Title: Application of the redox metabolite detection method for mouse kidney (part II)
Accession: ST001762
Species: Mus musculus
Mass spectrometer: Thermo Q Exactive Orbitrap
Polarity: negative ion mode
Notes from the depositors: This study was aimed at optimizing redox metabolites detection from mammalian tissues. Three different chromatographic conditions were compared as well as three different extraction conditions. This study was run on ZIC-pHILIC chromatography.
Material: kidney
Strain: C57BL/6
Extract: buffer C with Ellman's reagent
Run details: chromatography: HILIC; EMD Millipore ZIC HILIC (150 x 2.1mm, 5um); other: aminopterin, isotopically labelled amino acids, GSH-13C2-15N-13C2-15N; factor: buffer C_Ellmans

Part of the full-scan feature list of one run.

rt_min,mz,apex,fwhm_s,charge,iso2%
5.54,89.024,2.4e8,10,-,-
5.56,193.072,4.0e7,21,1,1
5.56,194.046,1.4e6,35,-,-
5.59,130.087,1.7e7,22,1,1
5.59,128.035,5.9e6,6,-,-
5.59,291.090,1.5e6,15,1,-
5.61,129.019,3.4e6,7,-,-
5.64,253.093,1.1e7,16,1,-
5.78,89.025,3.8e7,9,-,-
5.85,254.015,4.0e6,22,1,2
5.88,116.072,1.6e6,6,-,-
5.90,160.062,5.8e6,26,1,-
5.93,365.036,1.4e6,20,-,-
5.98,364.991,3.1e7,19,1,8
6.00,173.009,8.2e6,23,-,-
6.00,89.025,8.0e6,7,-,-
6.03,274.000,5.6e6,20,1,8
6.03,176.093,1.4e6,13,1,-
6.04,230.010,1.3e6,18,-,-
6.05,128.035,5.5e7,15,1,1
6.05,119.035,3.9e6,7,1,-
6.05,155.010,1.8e6,7,-,-
6.07,267.073,3.1e7,22,1,1
6.07,135.031,1.8e7,26,1,-
6.07,320.063,5.8e6,8,1,3
6.07,302.052,3.2e6,7,1,2
6.10,89.024,6.3e6,21,-,-
6.10,142.999,2.0e6,9,-,-
6.10,111.009,1.5e6,16,-,-
6.12,116.072,9.2e6,15,-,-
6.15,178.072,8.8e6,16,-,-
6.15,165.032,5.7e6,15,1,-
6.15,190.036,2.0e6,35,-,-
6.15,201.113,1.4e6,15,-,-
6.17,376.046,3.1e6,31,-,-
6.17,147.030,2.9e6,99,1,-
6.17,202.029,2.8e6,70,-,-
6.17,394.057,2.8e6,36,-,-
6.17,111.009,1.7e6,22,1,-
6.20,148.044,3.8e6,16,1,4
6.20,144.030,2.3e6,12,-,-
6.25,336.058,2.2e6,13,1,3
6.27,203.083,5.3e6,21,-,-
6.27,187.073,3.5e6,15,1,-
6.27,347.026,1.3e6,21,1,-
6.32,254.698,1.8e6,24,3,-
6.34,124.991,9.0e6,15,1,5
6.34,317.019,1.5e6,12,1,-
6.37,94.981,8.6e6,28,-,-
6.39,119.035,1.5e6,16,1,-
6.39,189.041,1.3e6,15,1,-
6.44,337.045,2.1e6,15,1,-
6.54,377.050,5.8e6,15,1,3
6.57,185.022,2.3e7,16,1,1
6.66,383.047,1.8e6,39,-,-
6.69,129.019,1.6e7,55,1,-
6.69,163.061,5.4e6,21,1,-
6.71,191.020,2.6e7,27,1,1
6.71,75.009,1.6e6,18,-,-
6.76,243.062,1.9e6,20,-,-
6.79,259.130,1.7e6,16,1,-
6.81,94.981,8.7e6,28,-,-
6.84,333.019,1.6e6,18,-,-
6.86,151.026,2.0e7,19,1,-
6.91,89.024,1.9e6,7,-,-
6.99,152.996,2.0e7,18,1,-
6.99,345.023,3.4e6,17,1,-
7.09,116.072,7.0e6,18,1,-
7.18,348.963,2.1e6,18,1,-
7.23,282.084,1.8e6,19,1,-
7.26,784.155,6.0e6,16,-,-
7.30,391.572,5.2e6,16,2,-
7.31,441.057,3.8e6,14,-,-
7.31,785.158,1.8e6,16,1,-
7.31,114.056,1.4e6,10,-,-
7.33,341.560,3.1e6,14,2,-
7.36,105.019,6.7e6,18,1,1
7.36,392.150,1.9e6,15,1,-
7.38,206.031,1.8e6,27,1,-
7.46,114.056,2.2e6,16,1,-
7.48,365.993,5.1e6,23,-,-
7.48,355.074,4.4e6,14,1,5
7.48,554.069,3.9e6,14,1,10
7.48,276.530,2.2e6,14,2,-
7.53,180.067,4.7e6,18,1,-
7.60,257.982,1.4e6,3,1,7
7.63,270.946,2.8e6,14,1,93
7.65,94.981,7.7e6,30,-,-
7.73,125.007,4.9e6,19,-,-
7.75,374.013,2.5e7,36,1,8
7.75,103.004,5.5e6,9,-,-
7.75,283.022,5.5e6,31,-,-
7.75,96.970,1.5e6,6,-,-
7.78,101.024,1.6e6,7,-,-
7.80,98.967,1.4e6,7,-,-
7.85,331.053,3.6e6,15,-,-
7.85,96.970,5.8e6,7,-,-
7.85,355.052,4.0e6,19,1,-
7.85,173.009,2.8e6,41,-,-
7.87,167.021,8.1e6,19,-,-
7.87,335.043,4.2e6,16,1,-
7.92,163.025,5.0e7,20,1,-
7.92,103.004,8.5e6,15,-,-
7.92,101.024,3.3e6,16,1,-
7.92,106.996,3.2e6,6,-,-
7.95,337.058,1.7e6,12,1,-
7.97,327.057,2.5e6,19,-,-
7.97,226.996,9.8e6,54,-,-
7.97,307.048,6.0e6,14,1,-
7.97,222.098,4.5e6,16,1,-
7.97,196.075,3.5e6,15,1,31
7.97,228.993,3.3e6,54,-,-
7.97,146.082,2.7e6,16,1,-
7.97,306.052,1.6e6,11,-,-
8.00,98.967,3.2e6,13,-,-
8.00,478.096,1.7e6,13,1,12
8.00,208.986,1.4e6,29,-,-
8.02,165.040,1.4e7,17,1,2
8.04,309.064,2.2e6,13,-,-
8.04,309.046,1.8e6,16,1,-
8.07,96.970,8.7e6,13,-,-
8.07,74.007,1.4e6,19,-,-
8.09,316.991,1.5e8,16,-,-
8.09,135.030,4.8e7,17,1,1
8.09,318.987,1.3e7,17,1,2
8.09,279.053,7.1e6,12,1,-
8.09,106.996,6.3e6,10,1,-
8.09,184.961,3.5e6,19,-,-
8.09,318.995,2.1e6,17,-,-
8.09,278.057,2.0e6,12,-,-
8.09,229.959,1.7e6,16,1,-
8.12,197.987,8.1e7,22,1,4
8.12,153.997,1.2e7,15,-,-
8.12,185.969,2.7e6,17,1,12
8.12,338.973,2.1e6,20,-,-
8.14,145.014,5.6e7,22,1,1
8.14,317.994,1.6e7,16,-,-
8.14,96.970,7.3e6,7,-,-
8.14,634.991,7.2e6,12,1,16
8.14,245.043,6.4e6,15,1,-
8.14,281.051,2.2e6,11,-,-
8.14,157.037,1.6e6,22,-,-
8.14,180.991,1.4e6,16,-,-
8.14,563.042,1.4e6,12,1,8
8.26,572.081,4.7e6,12,1,5
8.29,285.536,1.4e6,12,2,-
8.31,337.041,1.5e6,21,1,-
8.34,94.981,7.3e6,25,-,-
8.34,139.985,1.6e6,6,-,-
8.36,181.072,9.6e6,18,1,1
8.49,113.024,1.6e6,6,-,-
8.54,239.115,2.8e6,14,1,1
8.61,139.985,2.0e7,18,1,10
8.61,89.024,5.1e6,10,-,-
8.63,94.981,7.4e6,63,-,-
8.63,113.024,3.8e6,9,-,-
8.68,215.033,6.5e6,18,1,33
8.68,367.106,6.0e6,14,1,3
8.68,383.101,5.4e6,10,-,-
8.68,101.024,4.0e6,10,-,-
8.68,383.986,1.9e6,13,1,-
8.68,366.110,1.5e6,14,-,-
8.71,195.051,5.6e7,15,1,1
8.71,147.030,5.0e6,28,-,-
8.71,71.014,4.8e6,16,-,-
8.71,118.051,2.8e6,15,1,-
8.71,161.046,1.9e6,35,-,-
8.73,165.041,2.5e7,15,1,1
8.73,353.090,5.1e6,10,-,-
8.73,439.149,2.4e6,10,1,4
8.73,352.094,1.5e6,9,-,-
8.73,382.104,1.4e6,9,-,-
8.76,154.062,7.5e6,13,1,-
8.76,179.056,5.8e6,32,1,-
8.76,113.024,5.0e6,7,-,-
8.76,383.047,1.6e6,27,1,-
8.78,89.024,7.2e6,25,-,-
8.78,664.120,4.0e6,13,1,-
8.78,363.074,3.3e6,7,-,-
8.78,130.062,3.0e6,6,-,-
8.78,119.035,2.8e6,28,-,-
8.78,379.069,2.1e6,14,1,-
8.78,331.555,1.6e6,14,2,-
8.81,143.035,1.6e6,34,-,-
8.83,371.084,5.2e6,8,1,-
8.83,310.126,2.1e6,12,1,1
8.83,341.073,1.9e6,9,-,-
8.83,349.059,1.3e6,7,-,-
8.88,130.062,4.6e6,14,-,-
8.90,87.009,2.7e6,20,-,-
8.90,130.051,1.4e6,15,-,-
8.93,367.052,1.3e7,16,1,3
8.93,113.024,5.1e6,25,-,-
8.93,428.110,4.3e6,13,1,24
8.93,328.117,3.3e6,14,1,-
8.93,85.030,1.4e6,44,-,-
8.95,171.007,6.9e7,17,1,-
8.95,256.096,1.4e7,15,-,-
8.95,88.040,6.5e6,17,-,-
8.95,129.019,5.9e6,23,-,-
